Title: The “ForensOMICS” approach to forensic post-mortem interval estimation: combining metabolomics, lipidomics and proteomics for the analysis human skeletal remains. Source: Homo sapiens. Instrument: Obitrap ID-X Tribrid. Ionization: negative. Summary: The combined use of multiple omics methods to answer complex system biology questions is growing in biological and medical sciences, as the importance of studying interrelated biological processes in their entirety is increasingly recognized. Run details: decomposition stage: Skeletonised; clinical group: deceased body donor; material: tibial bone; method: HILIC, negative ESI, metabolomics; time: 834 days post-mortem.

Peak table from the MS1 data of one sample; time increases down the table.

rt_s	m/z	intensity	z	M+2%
608	751.655	7.6e4	1	-
608	866.653	6.2e4	-	-
608	666.636	4.7e4	1	-
608	778.618	4.1e4	1	-
608	842.602	3.4e4	1	-
608	694.538	2.5e4	-	-
608	725.623	2.5e4	-	-
609	748.563	3.6e4	1	-
609	857.630	3.4e4	1	-
609	770.601	3.4e4	-	-
609	840.638	1.0e5	1	23
609	856.627	2.8e4	-	-
609	645.852	2.5e4	-	-
609	496.831	2.4e4	-	-
610	850.667	5.5e4	1	-
610	759.645	4.6e4	-	-
610	664.622	2.5e4	-	-
610	556.804	2.5e4	-	-
610	860.695	1.1e5	1	22
610	727.619	5.4e4	-	-
610	719.628	5.3e4	-	-
610	810.641	4.5e4	1	-
610	824.617	3.8e4	-	-
610	834.563	2.9e4	-	-
611	714.538	5.3e4	1	95
611	746.595	3.0e4	-	-
611	564.818	2.4e4	-	-
612	887.719	4.3e4	1	-
612	774.624	3.3e4	-	-
612	722.406	3.1e4	-	-
612	760.651	2.8e4	-	-
612	386.860	2.6e4	-	-
612	988.697	2.4e4	-	-
613	937.701	2.9e4	-	-
613	835.654	2.6e4	-	-
613	747.598	2.6e4	-	-
613	868.591	2.4e4	-	-
614	882.756	4.5e4	1	-
614	740.674	1.2e5	1	-
614	854.666	1.0e5	1	22
614	803.670	6.4e4	1	-
614	922.655	2.4e4	-	-
616	683.635	8.2e4	-	-
616	866.653	6.5e4	-	-
616	992.637	3.2e4	1	-
616	532.864	2.6e4	-	-
616	1078.836	2.6e4	-	-
616	915.605	2.6e4	-	-
617	672.604	1.3e5	1	-
617	720.569	3.5e4	-	-
617	390.873	3.3e4	-	-
617	577.865	3.1e4	-	-
617	395.264	3.0e4	-	-
617	798.424	2.5e4	-	-
617	987.693	3.1e4	-	-
617	857.629	2.9e4	-	-
618	896.654	2.8e4	-	-
618	766.781	2.6e4	-	-
618	853.605	2.4e4	-	-
618	840.638	9.5e4	1	-
618	789.606	3.4e4	1	-
618	363.941	2.7e4	-	-
618	414.881	2.4e4	-	-
619	772.657	7.6e4	-	-
619	782.685	6.9e4	1	-
619	767.607	3.5e4	1	-
619	830.611	3.0e4	1	-
619	633.617	2.5e4	-	-
620	622.854	3.2e4	-	-
620	432.863	2.8e4	-	-
620	1092.845	2.4e4	1	-
621	745.431	2.6e4	-	-
621	1034.676	2.5e4	1	-
621	489.284	2.5e4	-	-
621	877.551	7.7e4	-	-
621	752.675	3.9e4	1	-
621	946.650	3.7e4	-	-
621	742.647	3.6e4	-	-
621	837.715	3.3e4	-	-
621	676.393	2.5e4	-	-
621	659.632	2.5e4	-	-
622	791.710	5.2e4	1	-
622	817.726	3.5e4	-	-
623	737.639	9.7e4	1	-
624	972.659	6.8e4	-	-
624	702.615	6.7e4	1	33
624	743.650	5.8e4	-	-
624	798.508	4.3e4	-	-
624	794.646	4.3e4	-	-
624	946.613	3.3e4	1	-
624	840.470	3.0e4	-	-
624	1086.745	2.7e4	-	-
624	690.841	2.5e4	-	-
624	731.596	1.1e5	1	-
624	871.635	3.0e4	-	-
624	964.631	2.6e4	-	-
625	710.662	9.9e4	-	-
625	1192.839	2.9e4	1	-
625	795.681	2.5e4	-	-
626	692.617	4.7e4	1	-
626	814.628	3.6e4	-	-
626	668.610	3.0e4	-	-
626	839.613	2.6e4	-	-
626	788.641	1.3e5	1	-
626	678.638	1.0e5	1	-
626	707.610	8.6e4	1	-
626	724.644	3.8e4	1	-
626	802.658	3.6e4	-	-
626	818.728	2.6e4	-	-
627	846.637	3.2e4	-	-
627	942.809	3.1e4	-	-
627	738.658	3.1e4	-	-
627	868.591	2.8e4	-	-
627	884.601	2.8e4	-	-
627	536.197	2.7e4	-	-
627	752.591	1.2e5	1	36
627	824.591	1.1e5	-	-
627	648.625	1.1e5	1	-
627	830.608	9.5e4	1	-
627	860.699	5.9e4	1	-
627	914.603	5.2e4	-	-
627	820.580	4.8e4	-	-
627	500.847	3.4e4	-	-
627	717.566	2.9e4	-	-
627	364.876	2.9e4	-	-
627	694.845	2.6e4	-	-
627	835.653	2.5e4	-	-
627	746.603	2.5e4	-	-
628	912.602	1.2e5	-	-
628	778.592	3.0e4	-	-
628	848.810	3.2e4	-	-
629	859.721	6.2e4	-	-
629	842.793	3.0e4	-	-
629	618.351	2.8e4	-	-
629	560.884	6.8e4	-	-
629	767.575	3.3e4	-	-
629	764.845	2.7e4	-	-
629	473.253	2.5e4	-	-
630	868.683	1.0e5	1	-
630	754.690	9.3e4	1	-
630	817.685	3.5e4	-	-
630	946.613	2.7e4	-	-
630	703.444	2.6e4	-	-
632	527.288	2.7e4	-	-
632	883.598	3.5e4	-	-
632	360.856	2.8e4	-	-
632	1046.700	2.5e4	-	-
633	896.772	4.9e4	1	-
633	377.299	3.2e4	-	-
633	747.428	3.1e4	-	-
633	359.261	2.7e4	-	-
633	908.641	3.2e4	-	-
633	683.504	2.6e4	-	-
633	660.824	2.6e4	-	-
636	933.573	2.8e4	-	-
636	913.679	2.8e4	-	-
636	723.553	2.7e4	-	-
636	588.821	2.6e4	-	-
636	524.848	2.5e4	-	-
636	766.690	6.2e4	1	-
636	776.636	3.7e4	-	-
636	772.793	2.5e4	-	-
637	756.545	1.1e5	1	-
637	913.604	9.3e4	-	-
637	919.597	8.5e4	-	-
637	879.553	3.5e4	-	-
637	839.613	2.6e4	-	-
637	810.625	5.5e4	1	-
637	858.640	3.0e4	-	-
637	512.876	2.6e4	-	-
638	764.637	5.0e4	1	-
638	554.867	3.5e4	-	-
638	532.864	2.6e4	-	-
638	757.665	9.2e4	1	-
638	868.671	7.3e4	1	-
638	777.590	4.0e4	-	-
639	946.649	5.5e4	1	-
639	824.542	4.8e4	-	-
639	759.612	4.2e4	-	-
639	808.664	4.1e4	1	-
639	690.624	2.8e4	-	-
639	829.586	2.6e4	-	-
639	854.651	2.5e4	-	-
639	441.890	2.5e4	-	-
640	738.659	4.8e4	-	-
640	800.593	2.7e4	-	-
641	728.631	4.9e4	1	-
641	739.662	4.0e4	-	-
641	764.453	2.6e4	-	-
641	1092.847	2.4e4	-	-
641	787.676	3.1e4	-	-
641	628.802	2.6e4	-	-
642	710.656	5.3e4	-	-
642	800.675	3.4e4	-	-
642	904.604	3.1e4	-	-
642	690.841	2.5e4	-	-
642	725.639	9.2e4	1	-
643	440.284	3.4e4	-	-
645	434.871	2.5e4	-	-
645	1062.829	2.4e4	-	-
646	420.898	2.6e4	-	-
646	486.880	2.8e4	-	-
646	607.324	2.6e4	-	-
647	823.540	6.3e4	-	-
647	868.671	5.3e4	-	-
647	1046.700	2.7e4	-	-
647	556.804	2.6e4	-	-
647	904.570	2.5e4	-	-
647	869.674	4.7e4	-	-
647	861.690	3.3e4	1	-
648	902.574	4.6e4	-	-
648	717.566	3.2e4	-	-
648	974.662	3.2e4	-	-
648	793.608	2.7e4	-	-
649	766.576	1.2e5	-	-
649	963.633	3.2e4	-	-
649	432.863	2.7e4	-	-
649	686.833	2.4e4	-	-
649	884.599	2.7e4	-	-
650	780.706	2.9e4	-	-
650	798.716	4.2e4	-	-
650	788.688	3.5e4	1	-
650	813.511	2.9e4	1	-
650	608.319	2.7e4	-	-
651	865.747	1.3e5	1	19
651	892.766	4.5e4	-	-
651	887.728	4.0e4	1	-
651	687.664	3.6e4	1	-
651	946.614	3.4e4	-	-
651	632.807	2.7e4	-	-
651	651.368	2.4e4	2	-
653	913.744	2.7e4	-	-
653	754.690	9.0e4	1	-
653	891.762	7.2e4	-	-
653	710.664	6.1e4	1	-
653	700.636	4.5e4	-	-
653	782.571	3.5e4	-	-
653	893.768	3.2e4	-	-
653	771.680	3.0e4	-	-
653	661.648	3.0e4	-	-
653	452.311	2.7e4	-	-
654	744.661	6.8e4	1	43
654	740.675	2.7e4	-	-
654	730.646	2.9e4	-	-
655	852.688	3.5e4	-	-
655	618.845	3.5e4	-	-
656	801.658	9.0e4	-	-
656	802.662	7.8e4	1	-
656	962.631	4.0e4	-	-
656	1087.748	3.2e4	-	-
656	964.630	2.5e4	-	-
656	752.675	2.4e4	-	-
656	1147.026	2.9e4	-	-
658	739.655	8.4e4	1	-
658	790.651	3.0e4	-	-
659	429.323	2.5e4	-	-
659	760.765	2.4e4	-	-
660	956.647	8.7e4	-	-
660	797.505	6.4e4	-	-
660	833.563	6.4e4	-	-
660	822.611	1.3e5	-	-
660	812.732	4.4e4	-	-
660	760.614	2.8e4	-	-
661	865.586	1.3e5	-	-
661	413.266	2.5e4	-	-
661	933.573	2.5e4	-	-
661	958.645	2.4e4	-	-
662	992.636	4.1e4	-	-
662	793.608	2.9e4	-	-
662	1104.876	2.8e4	-	-
662	946.612	2.4e4	-	-
662	867.589	4.2e4	-	-
662	377.243	3.1e4	-	-
662	446.261	2.8e4	-	-
663	791.605	1.1e5	-	-
664	815.674	1.1e5	-	-
664	794.722	6.6e4	1	-
664	802.703	4.0e4	1	48
664	915.606	2.6e4	-	-
665	784.693	5.6e4	-	-
665	502.857	4.7e4	-	-
665	813.734	2.9e4	-	-
667	816.677	6.4e4	1	-
667	873.825	3.3e4	-	-
667	947.650	3.1e4	-	-
667	758.677	1.0e5	-	-
667	724.680	9.6e4	1	-
667	785.696	4.0e4	1	-
667	741.670	2.7e4	-	-
667	689.392	2.6e4	-	-
668	714.651	6.6e4	1	43
668	760.677	3.7e4	1	-
668	832.714	3.1e4	-	-
668	833.717	2.7e4	-	-
668	842.742	4.6e4	1	-
668	686.832	2.8e4	-	-
669	759.680	4.3e4	-	-
669	766.690	3.2e4	1	-
670	798.716	4.6e4	1	-
670	788.688	3.2e4	1	-
670	756.662	3.3e4	1	-
671	799.592	7.7e4	-	-
671	731.596	2.5e4	-	-
672	736.680	3.2e4	1	-
672	760.765	2.7e4	-	-
672	834.768	2.4e4	-	-
672	958.716	2.4e4	-	-
673	1045.701	5.3e4	-	-
673	857.557	4.0e4	-	-
674	783.574	2.8e4	-	-
675	896.695	5.5e4	1	-
675	845.696	8.5e4	1	-
675	839.615	2.7e4	-	-
676	1044.699	5.0e4	-	-
676	846.634	2.8e4	-	-
676	738.696	9.7e4	1	24
676	728.667	8.0e4	1	40
676	755.687	3.7e4	-	-
676	868.590	2.4e4	-	-
677	660.823	2.7e4	-	-
677	955.649	1.3e5	-	-
677	709.362	2.8e4	-	-
678	866.590	9.6e4	-	-
678	887.840	6.5e4	1	-
678	828.585	6.4e4	-	-
678	820.732	3.4e4	1	-
678	873.788	2.9e4	-	-
678	874.791	2.8e4	-	-
678	512.877	2.6e4	-	-
679	826.747	6.9e4	1	45
679	957.646	4.5e4	-	-
679	850.636	2.4e4	-	-
679	816.718	6.4e4	1	46
679	580.863	2.4e4	-	-
680	908.640	3.4e4	-	-
680	854.721	3.4e4	1	-
680	872.731	3.2e4	-	-
681	592.836	3.0e4	-	-
682	715.695	7.0e4	1	-
682	741.710	2.5e4	-	-
682	791.633	4.2e4	-	-
682	802.703	3.0e4	1	-
683	782.721	5.8e4	1	-
683	812.731	4.5e4	-	-
683	855.558	6.3e4	-	-
683	772.692	5.1e4	-	-
683	829.585	3.4e4	-	-
683	534.282	2.8e4	-	-
684	786.708	9.4e4	1	52
684	876.611	3.3e4	-	-
685	796.737	1.2e5	1	-
685	899.628	3.2e4	-	-
685	825.621	2.6e4	-	-
685	813.732	3.5e4	-	-
686	751.699	2.9e4	-	-
687	740.667	4.6e4	1	-
687	750.695	3.7e4	-	-
687	441.890	2.8e4	-	-
687	850.636	2.6e4	-	-
687	761.613	2.4e4	-	-
688	1035.676	2.8e4	-	-
689	844.631	6.8e4	-	-
689	792.608	6.6e4	-	-
689	841.539	2.6e4	1	-
689	856.560	4.1e4	-	-
690	998.686	3.9e4	-	-
690	624.861	2.4e4	-	-
691	727.387	2.4e4	-	-
691	823.616	1.0e5	-	-
691	606.322	5.6e4	-	-
691	904.602	5.1e4	1	-
691	845.634	4.6e4	-	-
692	1087.748	3.7e4	-	-
692	832.655	2.6e4	-	-
692	793.608	2.5e4	-	-
693	1036.672	2.9e4	1	-
693	901.856	3.6e4	1	-
694	1033.683	2.7e4	-	-
694	822.751	2.7e4	-	-
696	742.683	5.1e4	1	-
696	824.618	5.0e4	-	-
697	752.711	5.8e4	1	-
697	454.847	2.5e4	-	-
698	796.737	8.9e4	1	28
698	786.708	8.2e4	1	27
698	944.621	6.9e4	-	-
699	759.613	4.5e4	-	-
699	991.637	3.7e4	-	-
699	832.656	2.7e4	-	-
699	1023.632	2.6e4	-	-
699	1027.687	2.5e4	-	-
699	1046.701	2.9e4	-	-
699	730.810	2.7e4	-	-
700	489.285	2.4e4	-	-
701	764.711	2.6e4	-	-
701	999.687	3.6e4	-	-
701	836.769	3.4e4	-	-
701	826.741	3.1e4	-	-
701	849.630	3.0e4	-	-
701	536.197	2.8e4	-	-
